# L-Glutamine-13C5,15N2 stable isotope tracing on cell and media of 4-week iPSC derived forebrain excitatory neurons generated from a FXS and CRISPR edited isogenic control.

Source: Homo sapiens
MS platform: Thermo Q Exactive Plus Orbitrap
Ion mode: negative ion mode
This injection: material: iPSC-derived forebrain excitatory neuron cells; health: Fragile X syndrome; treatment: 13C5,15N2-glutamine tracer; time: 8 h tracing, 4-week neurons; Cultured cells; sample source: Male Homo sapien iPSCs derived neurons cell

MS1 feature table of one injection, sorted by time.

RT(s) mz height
287 539.134 1.1e5
288 150.066 5.1e5
288 164.082 1.7e5
288 148.048 1.5e5
288 75.574 1.1e5
288 131.043 6.5e4
288 188.082 6.0e4
288 578.109 1.3e5
288 519.090 9.4e4
288 656.181 9.4e4
288 663.279 7.8e4
288 677.294 7.6e4
288 685.202 6.2e4
289 82.040 5.1e5
289 138.066 2.4e5
289 165.068 1.3e5
289 147.055 1.0e5
289 205.073 1.0e5
289 211.073 8.9e4
289 323.107 8.8e4
289 323.092 8.7e4
289 213.078 8.2e4
289 95.060 8.1e4
289 158.054 7.9e4
289 135.049 7.8e4
289 149.035 7.2e4
289 212.057 6.2e4
290 502.011 1.8e5
290 294.112 6.2e4
291 170.091 4.0e5
291 593.275 2.6e5
291 176.071 1.4e5
291 237.089 1.2e5
291 179.056 1.1e5
291 132.019 9.7e4
291 159.030 9.7e4
291 172.051 7.6e4
291 253.121 5.7e4
292 80.964 5.1e5
292 78.956 3.2e5
292 142.050 2.9e5
292 172.097 2.8e5
292 71.012 1.7e5
292 139.006 1.0e5
292 592.278 8.0e4
292 129.018 7.1e4
292 233.122 5.8e4
292 135.038 5.7e4
293 604.317 1.4e5
293 624.201 9.3e4
293 590.301 6.1e4
294 328.007 2.5e5
294 214.108 2.2e5
294 136.039 7.5e4
294 428.159 7.4e4
294 232.119 2.9e5
294 596.119 1.4e5
294 629.179 1.0e5
295 328.240 2.9e5
295 112.039 2.5e5
295 72.008 1.4e5
295 162.055 1.3e5
295 153.030 9.2e4
295 136.014 7.6e4
297 90.008 4.6e5
297 121.028 3.9e5
297 327.984 3.4e5
297 327.855 3.2e5
297 203.093 1.9e5
297 237.089 1.9e5
297 117.019 1.9e5
297 328.101 1.8e5
297 241.084 1.8e5
297 149.035 1.7e5
297 131.083 1.4e5
297 252.100 1.0e5
297 125.071 9.1e4
297 76.987 8.2e4
297 97.003 7.5e4
297 109.003 6.9e4
297 208.097 6.6e4
297 274.130 1.7e5
297 238.109 6.3e4
298 78.955 2.7e5
298 986.153 2.2e5
298 134.041 8.1e4
298 618.332 1.2e5
299 147.044 4.5e5
299 244.119 2.6e5
299 73.124 1.3e5
299 366.001 1.1e5
301 328.072 4.7e5
301 73.011 1.8e5
301 660.106 1.7e5
301 124.059 8.8e4
301 297.243 6.3e4
301 340.204 5.7e4
302 327.991 1.6e5
302 178.081 1.0e5
304 200.057 2.7e5
304 176.046 2.3e5
304 182.046 2.1e5
304 378.046 1.3e5
304 238.084 1.0e5
304 139.061 9.5e4
304 215.105 9.1e4
304 351.031 8.5e4
304 97.045 8.5e4
304 296.127 8.4e4
304 236.105 7.8e4
304 242.068 7.1e4
304 276.101 7.1e4
305 210.078 5.0e5
305 216.089 5.0e5
305 135.055 4.9e5
305 214.073 4.8e5
305 183.067 4.8e5
305 184.062 4.7e5
305 196.062 4.7e5
305 201.078 4.6e5
305 156.056 4.4e5
305 155.035 4.1e5
305 119.060 4.0e5
305 89.013 4.0e5
305 135.030 4.0e5
305 165.077 3.8e5
305 200.094 3.8e5
305 188.057 3.7e5
305 120.019 3.7e5
305 191.057 3.7e5
305 150.030 3.6e5
305 164.082 3.6e5
305 212.094 3.5e5
305 147.030 3.5e5
305 158.071 3.5e5
305 174.066 3.4e5
305 203.093 3.3e5
305 110.024 3.2e5
305 191.093 3.1e5
305 199.062 3.0e5
305 169.051 2.9e5
305 158.035 2.9e5
305 159.030 2.9e5
305 151.050 2.9e5
305 151.061 2.8e5
305 193.072 2.7e5
305 142.040 2.7e5
305 239.105 2.6e5
305 110.043 2.6e5
305 176.082 2.5e5
305 242.105 2.5e5
305 115.029 2.5e5
305 389.161 2.2e5
305 135.019 2.2e5
305 197.083 2.1e5
305 143.034 2.1e5
305 162.030 2.0e5
305 203.057 2.0e5
305 172.051 2.0e5
305 117.045 2.0e5
305 189.041 1.9e5
305 147.055 1.9e5
305 71.012 1.9e5
305 185.046 1.8e5
305 108.032 1.8e5
305 213.078 1.8e5
305 232.084 1.8e5
305 91.027 1.7e5
305 187.073 1.7e5
305 266.116 1.6e5
305 95.060 1.6e5
305 220.084 1.6e5
305 170.046 1.6e5
305 212.057 1.5e5
305 141.066 1.5e5
305 144.019 1.5e5
305 227.105 1.5e5
305 190.062 1.5e5
305 226.109 1.4e5
305 278.116 1.4e5
305 149.082 1.4e5
305 174.041 1.3e5
305 146.046 1.3e5
305 195.067 1.3e5
305 92.013 1.2e5
305 231.088 1.2e5
305 231.100 1.1e5
305 192.077 1.1e5
305 259.095 1.1e5
305 248.080 1.0e5
305 253.121 9.4e4
305 166.050 9.0e4
305 119.035 8.7e4
305 283.132 8.6e4
305 239.069 8.4e4
305 88.996 7.5e4
305 256.084 7.4e4
305 117.055 6.4e4
305 245.116 6.0e4
305 578.109 6.8e4
